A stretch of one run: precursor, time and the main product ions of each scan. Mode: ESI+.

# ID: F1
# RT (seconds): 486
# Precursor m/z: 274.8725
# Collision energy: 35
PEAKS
56.036/5
61.994/5
70.021/6
122.924/100
$$$$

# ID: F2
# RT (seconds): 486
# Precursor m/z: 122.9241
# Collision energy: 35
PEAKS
50.055/33
50.921/42
59.053/42
78.933/37
81.044/100
95.060/41
$$$$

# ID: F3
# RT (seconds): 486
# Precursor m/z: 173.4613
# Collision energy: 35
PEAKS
50.367/42
53.000/49
56.724/42
59.459/47
68.508/44
72.263/45
74.011/46
109.768/46
135.471/51
147.347/73
147.356/100
147.366/81
147.375/81
150.239/48
173.459/93
$$$$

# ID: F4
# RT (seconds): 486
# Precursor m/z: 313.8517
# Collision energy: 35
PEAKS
58.982/52
69.046/45
122.924/100
154.808/46
242.817/46
281.332/60
309.322/44
$$$$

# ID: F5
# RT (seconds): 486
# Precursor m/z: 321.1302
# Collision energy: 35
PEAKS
89.106/20
174.170/20
194.171/16
205.264/18
213.064/18
288.301/18
321.130/100
$$$$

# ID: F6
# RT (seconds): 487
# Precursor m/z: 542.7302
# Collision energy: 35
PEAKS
77.038/3
122.924/100
130.923/3
206.885/77
290.846/45
369.307/3
429.363/3
452.386/4
$$$$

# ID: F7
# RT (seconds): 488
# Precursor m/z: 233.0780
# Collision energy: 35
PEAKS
79.509/19
89.233/18
118.760/17
128.296/21
151.046/18
168.111/19
173.456/100
173.466/89
192.932/18
215.621/17
$$$$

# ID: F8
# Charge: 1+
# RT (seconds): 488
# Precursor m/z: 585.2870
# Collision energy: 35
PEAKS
80.039/4
81.877/5
84.885/5
84.940/5
213.195/5
350.870/5
373.056/6
407.895/6
472.157/6
508.736/5
520.043/5
585.287/100
$$$$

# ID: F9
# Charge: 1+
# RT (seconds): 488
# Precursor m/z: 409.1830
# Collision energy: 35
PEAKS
74.230/5
84.341/4
89.343/5
109.567/4
113.429/5
121.807/6
139.911/5
173.457/36
173.467/18
216.314/4
376.457/5
409.183/100
$$$$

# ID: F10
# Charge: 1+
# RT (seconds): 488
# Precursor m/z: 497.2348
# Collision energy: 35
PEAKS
127.825/4
197.871/4
371.007/4
478.246/4
497.235/100
$$$$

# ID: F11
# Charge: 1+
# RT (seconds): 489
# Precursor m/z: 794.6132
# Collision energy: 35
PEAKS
122.924/88
126.080/5
206.885/85
226.072/8
290.846/100
347.164/7
374.808/17
458.769/25
657.256/8
$$$$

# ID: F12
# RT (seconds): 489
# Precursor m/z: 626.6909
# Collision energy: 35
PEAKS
89.059/11
93.999/4
122.924/100
133.085/4
139.038/4
206.885/81
290.846/82
374.807/5
415.412/4
$$$$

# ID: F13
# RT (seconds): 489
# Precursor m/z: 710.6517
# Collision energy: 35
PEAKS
89.060/8
122.925/81
206.887/63
290.849/100
300.000/5
366.301/5
385.181/5
463.720/4
508.411/5
542.158/4
563.617/5
$$$$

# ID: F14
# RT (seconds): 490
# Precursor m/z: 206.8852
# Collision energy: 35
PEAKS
59.662/5
60.283/6
77.134/7
78.542/6
89.779/8
103.883/7
117.979/6
122.924/100
130.226/6
136.208/6
145.689/6
173.462/66
$$$$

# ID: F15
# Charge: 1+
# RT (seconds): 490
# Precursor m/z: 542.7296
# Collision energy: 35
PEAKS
81.935/2
85.883/2
90.121/2
122.924/100
138.055/2
166.170/2
189.825/2
206.885/66
226.122/2
240.171/2
290.846/41
390.921/2
$$$$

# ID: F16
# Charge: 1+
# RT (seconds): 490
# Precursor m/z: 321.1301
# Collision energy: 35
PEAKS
61.153/13
65.760/11
66.403/11
66.649/11
67.861/13
68.297/13
68.588/11
75.833/11
79.397/12
96.420/12
117.908/13
132.710/11
173.460/75
289.177/13
321.130/100
$$$$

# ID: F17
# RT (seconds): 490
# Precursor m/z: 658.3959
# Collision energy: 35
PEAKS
124.940/9
177.836/10
439.134/11
658.396/100
$$$$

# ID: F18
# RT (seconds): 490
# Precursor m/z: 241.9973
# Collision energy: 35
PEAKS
70.065/70
86.060/100
129.101/36
131.939/33
190.029/28
$$$$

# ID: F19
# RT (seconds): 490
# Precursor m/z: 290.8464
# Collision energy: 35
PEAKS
122.924/100
173.457/8
173.466/5
206.885/2
$$$$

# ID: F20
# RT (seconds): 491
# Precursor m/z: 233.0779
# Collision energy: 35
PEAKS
88.019/81
200.143/89
223.016/89
225.237/100
$$$$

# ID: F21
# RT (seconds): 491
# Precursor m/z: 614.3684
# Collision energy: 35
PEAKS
77.931/14
89.059/28
153.061/15
227.100/17
399.765/14
409.983/16
553.098/16
614.369/100
$$$$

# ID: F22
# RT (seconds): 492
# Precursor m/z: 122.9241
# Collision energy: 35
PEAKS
50.035/88
57.363/100
67.663/85
70.494/98
71.623/84
72.794/86
74.700/87
80.752/99
81.069/90
$$$$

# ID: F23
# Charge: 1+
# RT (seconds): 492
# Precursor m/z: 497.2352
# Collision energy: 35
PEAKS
104.932/5
122.924/8
124.922/5
125.101/5
282.848/5
294.919/6
497.235/100
$$$$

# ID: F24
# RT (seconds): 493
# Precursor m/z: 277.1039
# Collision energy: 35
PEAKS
65.960/29
85.882/29
122.924/40
124.922/53
156.910/36
157.049/100
277.104/83
$$$$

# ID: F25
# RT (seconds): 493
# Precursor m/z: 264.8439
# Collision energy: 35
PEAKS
69.064/18
75.035/17
112.895/100
179.962/18
207.155/18
$$$$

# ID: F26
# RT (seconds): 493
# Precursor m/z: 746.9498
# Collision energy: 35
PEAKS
87.044/9
89.059/20
106.123/8
112.923/10
133.085/18
147.056/12
177.111/16
196.825/13
196.838/14
221.138/18
233.108/14
746.949/100
$$$$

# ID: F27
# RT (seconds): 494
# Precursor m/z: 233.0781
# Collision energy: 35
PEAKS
54.836/20
56.291/17
56.512/19
89.442/21
108.223/21
170.488/19
171.569/19
173.455/27
173.464/100
205.215/20
$$$$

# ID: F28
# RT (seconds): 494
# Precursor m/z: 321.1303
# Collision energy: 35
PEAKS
67.907/23
85.910/22
106.995/25
266.883/24
280.740/23
317.664/26
321.130/100
$$$$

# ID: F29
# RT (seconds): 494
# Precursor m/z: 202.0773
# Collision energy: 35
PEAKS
65.976/3
102.091/3
178.828/3
202.077/100
$$$$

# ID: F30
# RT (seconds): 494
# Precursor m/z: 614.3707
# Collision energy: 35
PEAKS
101.878/56
101.904/55
275.897/60
614.368/100
$$$$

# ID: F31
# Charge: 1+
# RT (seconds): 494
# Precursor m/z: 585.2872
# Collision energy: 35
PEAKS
89.059/13
142.887/11
360.181/14
384.187/13
585.287/100
$$$$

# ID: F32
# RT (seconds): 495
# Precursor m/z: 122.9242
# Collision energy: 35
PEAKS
50.262/85
50.577/89
51.194/100
57.271/97
84.607/93
91.597/97
94.177/92
94.219/83
100.216/98
105.480/81
106.739/96
$$$$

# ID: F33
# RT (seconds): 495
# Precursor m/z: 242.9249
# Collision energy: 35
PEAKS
55.274/50
60.607/49
70.770/45
82.752/49
83.498/50
84.764/53
99.136/47
99.712/56
136.765/42
173.463/100
195.358/60
$$$$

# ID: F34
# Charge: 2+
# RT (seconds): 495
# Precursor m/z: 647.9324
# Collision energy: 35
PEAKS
120.117/7
121.173/6
121.376/7
129.837/8
147.877/7
163.586/7
165.339/8
168.343/8
173.461/100
184.396/8
195.956/10
201.629/9
206.191/8
355.232/9
418.190/10
457.922/9
462.087/12
591.644/10
625.040/10
962.976/11
1023.740/13
$$$$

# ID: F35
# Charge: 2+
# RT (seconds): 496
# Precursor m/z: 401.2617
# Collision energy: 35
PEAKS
89.059/54
90.132/30
92.176/36
94.473/36
97.338/27
97.581/31
97.973/32
99.840/33
100.844/35
106.354/43
109.813/36
113.134/37
115.411/36
121.035/38
122.046/37
130.822/47
131.577/45
133.085/81
153.314/53
173.457/100
173.465/90
179.291/56
265.232/69
390.846/70
440.755/63
443.630/65
472.860/67
482.585/59
$$$$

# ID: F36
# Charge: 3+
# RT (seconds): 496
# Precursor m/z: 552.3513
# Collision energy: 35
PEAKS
139.687/29
140.737/25
147.334/28
147.343/47
147.352/55
147.361/67
147.370/43
147.379/29
147.388/27
147.633/28
159.504/29
173.460/100
177.112/64
257.531/35
290.539/40
416.833/39
546.296/38
584.057/37
748.394/55
1649.014/39
$$$$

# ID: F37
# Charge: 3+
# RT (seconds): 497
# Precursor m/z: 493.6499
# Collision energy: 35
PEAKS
133.085/20
162.479/10
173.463/100
177.111/18
180.363/10
182.207/9
221.118/12
236.120/13
242.726/15
244.567/13
244.582/12
282.234/12
299.849/11
346.789/13
361.558/12
367.448/13
489.807/15
701.723/15
909.750/14
1113.096/14
1214.746/13
1263.310/13
$$$$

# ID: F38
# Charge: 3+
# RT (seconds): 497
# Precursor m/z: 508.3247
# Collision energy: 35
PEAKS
133.085/32
136.777/11
172.701/12
173.459/100
177.112/18
196.759/12
200.600/11
211.940/11
212.415/11
213.104/12
214.843/11
217.566/11
218.467/12
225.379/12
226.799/11
241.911/13
255.418/13
260.279/13
362.264/13
406.319/12
491.431/19
1363.242/14
$$$$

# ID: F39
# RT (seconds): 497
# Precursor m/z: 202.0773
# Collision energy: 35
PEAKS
62.921/3
70.065/5
84.039/4
102.091/4
118.110/4
177.944/3
181.788/4
187.006/3
202.077/100
$$$$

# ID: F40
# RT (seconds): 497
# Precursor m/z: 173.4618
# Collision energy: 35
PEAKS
61.404/36
64.585/34
66.385/35
69.513/37
70.473/37
79.311/38
93.565/45
93.621/38
109.466/42
131.886/34
147.342/43
147.348/52
147.359/100
147.369/72
147.377/39
147.387/34
173.462/100
$$$$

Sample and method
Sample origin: Homo sapiens
MS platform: Obitrap ID-X Tribrid
Material: tibial bone
Clinical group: deceased body donor
Decomposition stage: Skeletonised
Time: 219 days post-mortem
Method: HILIC, positive ESI, metabolomics
Title: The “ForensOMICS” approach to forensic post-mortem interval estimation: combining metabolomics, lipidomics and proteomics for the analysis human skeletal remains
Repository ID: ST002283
